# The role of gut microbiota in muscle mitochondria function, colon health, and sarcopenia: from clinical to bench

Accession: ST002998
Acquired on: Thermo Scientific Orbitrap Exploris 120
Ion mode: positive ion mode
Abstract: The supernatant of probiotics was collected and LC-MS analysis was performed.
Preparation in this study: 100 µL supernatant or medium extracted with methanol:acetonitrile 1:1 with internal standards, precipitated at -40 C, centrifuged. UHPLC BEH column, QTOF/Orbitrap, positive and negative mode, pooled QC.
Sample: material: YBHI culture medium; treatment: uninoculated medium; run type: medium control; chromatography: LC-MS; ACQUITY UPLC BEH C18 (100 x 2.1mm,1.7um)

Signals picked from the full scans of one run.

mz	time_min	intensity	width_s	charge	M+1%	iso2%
663.5	0.29	5.4e6	3	1	45	-
226.2	0.30	1.4e7	3	1	13	-
228.2	0.30	1.1e7	3	-	-	-
393.3	0.30	1.0e7	3	1	22	3
244.2	0.30	5.2e6	4	-	-	-
421.3	0.30	4.8e6	4	1	22	-
211.1	0.31	1.2e7	4	1	15	16
415.2	0.32	8.6e6	3	1	24	4
137.1	0.32	6.5e6	2	-	-	-
460.3	0.32	5.9e6	3	1	26	6
265.2	0.32	5.1e6	3	1	26	6
432.2	0.32	4.9e6	2	-	-	-
221.2	0.32	4.3e6	3	1	11	-
102.1	0.33	2.0e7	4	1	6	-
183.1	0.33	1.2e7	2	-	-	-
169.1	0.33	1.2e7	2	1	12	23
251.2	0.33	8.7e6	3	1	14	4
237.2	0.33	6.5e6	2	1	13	-
191.1	0.33	5.1e6	3	-	-	-
511.3	0.33	4.7e6	2	1	29	3
165.1	0.33	4.7e6	3	-	-	-
111.1	0.33	4.2e6	2	-	-	-
123.1	0.33	3.9e6	3	-	-	-
245.1	0.34	9.6e6	3	1	14	7
109.1	0.34	6.2e6	3	-	-	-
184.1	0.41	6.3e6	3	-	-	-
169.1	0.43	1.6e7	3	1	13	19
191.1	0.43	9.6e6	3	-	-	-
151.1	0.43	6.7e6	3	1	19	-
156.1	0.43	6.3e6	4	-	-	-
223.2	0.43	5.4e6	3	1	22	-
139.1	0.44	1.4e7	3	-	-	-
245.1	0.44	1.1e7	3	1	14	4
124.1	0.44	9.3e6	3	-	-	-
199.1	0.44	8.6e6	3	-	-	-
284.1	0.44	7.8e6	3	1	25	11
153.1	0.44	7.2e6	3	-	-	-
162.1	0.44	6.6e6	3	-	-	-
233.1	0.44	5.9e6	3	1	10	-
154.1	0.44	4.7e6	3	-	-	-
175.1	0.46	9.0e7	3	1	11	2
110.1	0.46	6.4e7	3	-	-	-
158.1	0.46	2.2e7	3	-	-	-
96.0	0.46	1.1e7	3	-	-	-
197.1	0.46	5.4e6	3	-	-	-
244.2	0.46	4.6e6	3	-	-	-
274.3	0.47	1.2e7	3	-	-	-
97.0	0.47	9.5e6	3	1	5	-
165.1	0.47	5.3e6	5	-	-	-
300.1	0.47	5.3e6	3	-	-	-
261.1	0.48	1.1e8	4	1	15	1
74.1	0.48	2.5e7	9	-	-	-
242.2	0.48	2.0e7	3	-	-	-
100.1	0.48	1.5e7	3	1	5	-
181.1	0.48	9.3e6	5	-	-	-
230.2	0.48	4.9e6	3	1	15	-
218.1	0.49	8.9e6	6	1	12	-
182.1	0.49	5.1e6	3	-	-	-
227.1	0.49	4.2e6	3	-	-	-
350.1	0.50	4.6e6	3	1	19	-
195.1	0.50	4.1e6	5	-	-	-
123.1	0.51	1.6e8	3	1	7	-
162.1	0.51	3.0e7	3	-	-	-
146.1	0.51	8.8e6	3	1	9	-
127.1	0.51	6.3e6	3	-	-	-
336.2	0.51	5.1e6	3	1	11	-
83.1	0.51	5.0e6	3	-	-	-
301.1	0.52	1.2e7	3	1	16	-
168.1	0.52	4.2e6	3	-	-	-
228.2	0.53	1.6e7	3	1	13	4
174.1	0.53	4.5e6	3	-	-	-
126.1	0.54	2.8e7	3	-	-	-
81.0	0.54	2.6e7	3	1	5	-
131.1	0.54	1.4e7	3	-	-	-
86.1	0.54	1.1e7	4	1	4	-
183.1	0.54	6.3e6	7	-	-	-
149.1	0.54	5.6e6	3	1	9	-
284.1	0.54	4.1e6	3	1	17	-
309.2	0.55	5.2e6	3	-	-	-
511.3	0.55	4.2e6	5	1	32	5
201.1	0.57	5.3e6	3	-	-	-
173.1	0.58	4.1e6	4	-	-	-
169.1	0.59	1.2e7	4	-	-	-
140.1	0.60	1.1e7	4	1	7	-
227.1	0.61	1.1e7	3	-	-	-
117.1	0.61	5.0e6	3	-	-	-
88.1	0.62	5.3e6	3	-	-	-
72.1	0.62	4.1e6	4	-	-	-
298.1	0.64	2.3e8	3	1	11	4
228.1	0.65	9.7e7	3	1	11	-
211.1	0.65	4.1e7	3	1	11	9
250.1	0.65	7.3e6	3	-	-	-
262.1	0.67	3.2e7	3	1	14	-
140.1	0.67	1.0e7	3	-	-	-
245.1	0.67	9.2e6	3	1	16	-
137.1	0.67	7.6e6	4	1	10	-
284.1	0.67	4.2e6	3	-	-	-
261.1	0.68	6.7e6	5	-	-	-
242.1	0.69	1.2e8	3	1	11	-
264.1	0.69	1.5e7	6	1	14	-
